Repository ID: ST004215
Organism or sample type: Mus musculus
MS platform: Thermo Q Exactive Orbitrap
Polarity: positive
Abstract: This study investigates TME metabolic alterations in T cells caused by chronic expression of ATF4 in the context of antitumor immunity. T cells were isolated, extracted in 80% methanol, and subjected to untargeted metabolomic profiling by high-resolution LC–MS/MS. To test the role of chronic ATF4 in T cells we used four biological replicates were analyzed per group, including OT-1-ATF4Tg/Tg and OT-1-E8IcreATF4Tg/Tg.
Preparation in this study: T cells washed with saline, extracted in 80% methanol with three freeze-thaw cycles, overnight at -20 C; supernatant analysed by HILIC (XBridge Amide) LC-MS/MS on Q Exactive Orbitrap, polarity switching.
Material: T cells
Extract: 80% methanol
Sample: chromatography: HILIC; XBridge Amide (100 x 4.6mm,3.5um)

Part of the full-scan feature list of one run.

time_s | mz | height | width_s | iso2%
1475 | 350.3259 | 3.8e4 | 22 | -
1475 | 266.1513 | 3.8e4 | 15 | -
1475 | 154.1224 | 3.7e4 | 353 | -
1475 | 273.2533 | 3.0e4 | 20 | -
1475 | 482.4045 | 2.9e4 | 22 | -
1475 | 408.3677 | 2.7e4 | 27 | -
1475 | 208.1694 | 1.9e4 | 25 | -
1477 | 137.1072 | 2.3e5 | 93 | -
1477 | 488.3577 | 8.8e4 | 22 | -
1477 | 165.1385 | 7.3e4 | 60 | -
1477 | 532.3841 | 5.7e4 | 22 | -
1477 | 290.2685 | 4.6e4 | 20 | -
1477 | 181.1697 | 3.8e4 | 31 | -
1477 | 250.1774 | 2.8e4 | 13 | -
1477 | 182.1174 | 2.8e4 | 318 | -
1477 | 356.2787 | 2.7e4 | 16 | -
1477 | 468.3889 | 2.6e4 | 27 | -
1477 | 399.2499 | 2.4e4 | 14 | -
1477 | 272.2581 | 2.1e4 | 22 | -
1479 | 150.1123 | 1.8e5 | 473 | -
1479 | 106.0684 | 8.8e4 | 213 | -
1479 | 196.1329 | 4.8e4 | 341 | -
1479 | 139.0977 | 3.1e4 | 103 | -
1479 | 198.7106 | 2.0e4 | 15 | -
1481 | 230.2476 | 8.1e4 | 20 | -
1481 | 145.0760 | 5.2e4 | 45 | -
1481 | 394.3521 | 4.7e4 | 22 | -
1481 | 364.3414 | 2.7e4 | 25 | -
1481 | 512.4154 | 2.6e4 | 25 | -
1481 | 452.3938 | 2.4e4 | 16 | -
1481 | 401.3082 | 2.4e4 | 14 | -
1481 | 526.4307 | 2.0e4 | 27 | -
1481 | 436.2839 | 2.0e4 | 14 | -
1481 | 160.0867 | 2.0e4 | 68 | -
1481 | 152.0539 | 2.0e4 | 65 | -
1481 | 237.1958 | 1.9e4 | 16 | -
1481 | 203.1176 | 1.9e4 | 225 | -
1481 | 191.0812 | 1.9e4 | 136 | -
1482 | 274.2738 | 1.9e5 | 20 | -
1482 | 246.2425 | 1.3e5 | 18 | -
